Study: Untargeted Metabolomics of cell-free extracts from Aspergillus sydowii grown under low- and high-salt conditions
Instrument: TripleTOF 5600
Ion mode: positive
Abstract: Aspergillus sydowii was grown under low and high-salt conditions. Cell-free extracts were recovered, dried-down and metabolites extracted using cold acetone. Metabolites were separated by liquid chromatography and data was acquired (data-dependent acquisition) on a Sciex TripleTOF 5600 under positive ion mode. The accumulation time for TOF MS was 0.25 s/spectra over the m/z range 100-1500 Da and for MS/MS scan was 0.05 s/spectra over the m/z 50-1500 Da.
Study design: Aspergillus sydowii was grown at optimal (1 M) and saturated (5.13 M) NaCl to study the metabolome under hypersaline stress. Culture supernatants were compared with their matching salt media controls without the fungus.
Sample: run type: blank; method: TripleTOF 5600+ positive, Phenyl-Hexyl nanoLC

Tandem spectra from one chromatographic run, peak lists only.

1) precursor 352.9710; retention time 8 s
136.9314/554; 204.8898/508; 206.8867/381; 214.9145/835; 218.9074/472; 224.9846/707; 234.9084/641; 260.9569/515; 265.0476/999; 306.8368/647

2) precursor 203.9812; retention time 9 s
84.9576/155; 98.9720/308; 130.0005/133; 136.9251/138; 145.9572/136; 145.9930/150; 157.0099/153; 158.0220/999; 158.9693/408; 162.9769/282

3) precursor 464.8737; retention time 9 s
214.9160/509; 272.8541/999; 290.8579/209; 318.8654/478; 334.8470/563; 350.7915/352; 364.8024/280; 372.8234/559; 376.8226/233; 418.8080/206

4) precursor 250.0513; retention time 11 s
158.0151/193; 162.9768/198; 183.8766/147; 197.8752/999; 204.0568/122; 205.0235/172; 206.0214/682; 206.8791/392; 220.8745/165; 250.0484/214

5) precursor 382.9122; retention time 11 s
214.9162/178; 220.8839/898; 238.8965/166; 266.8887/999; 272.8527/296; 284.9013/163; 307.8217/136; 341.7852/145; 350.7864/179; 359.7916/141

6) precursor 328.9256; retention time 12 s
98.9805/113; 136.9266/450; 194.9651/293; 220.8757/129; 224.9763/999; 242.9839/157; 252.9706/318; 270.9794/395; 271.2558/221; 310.7913/124

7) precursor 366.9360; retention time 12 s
204.8917/186; 214.9185/220; 228.9356/168; 250.9135/178; 272.8539/462; 276.8560/158; 279.0388/999; 282.8276/301; 291.8319/315; 314.8353/167

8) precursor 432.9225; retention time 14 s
214.9091/999; 272.8459/244; 291.8209/297; 304.8214/756; 310.7916/296; 322.8272/320; 340.8019/500; 350.7706/371; 374.8198/305; 386.9086/565

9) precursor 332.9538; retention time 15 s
187.0203/396; 214.9100/471; 216.9074/156; 220.8757/152; 228.9264/999; 234.9002/438; 254.8358/359; 265.8354/282; 272.8445/680; 286.9992/278

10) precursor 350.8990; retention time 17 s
204.8821/135; 220.8763/112; 234.8997/446; 252.9105/90; 260.8360/90; 272.8481/143; 293.0481/148; 304.8270/999; 305.0984/200; 322.8385/183

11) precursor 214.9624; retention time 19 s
84.9578/79; 98.9726/303; 127.1075/109; 128.9987/65; 140.9121/221; 157.0124/999; 158.9223/93; 170.9214/243; 175.0308/92; 186.9167/141

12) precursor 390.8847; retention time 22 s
149.0180/627; 214.9102/999; 220.8762/292; 225.0527/244; 234.9009/543; 272.8477/566; 283.0392/325; 332.8707/443; 344.8699/233; 358.0537/385
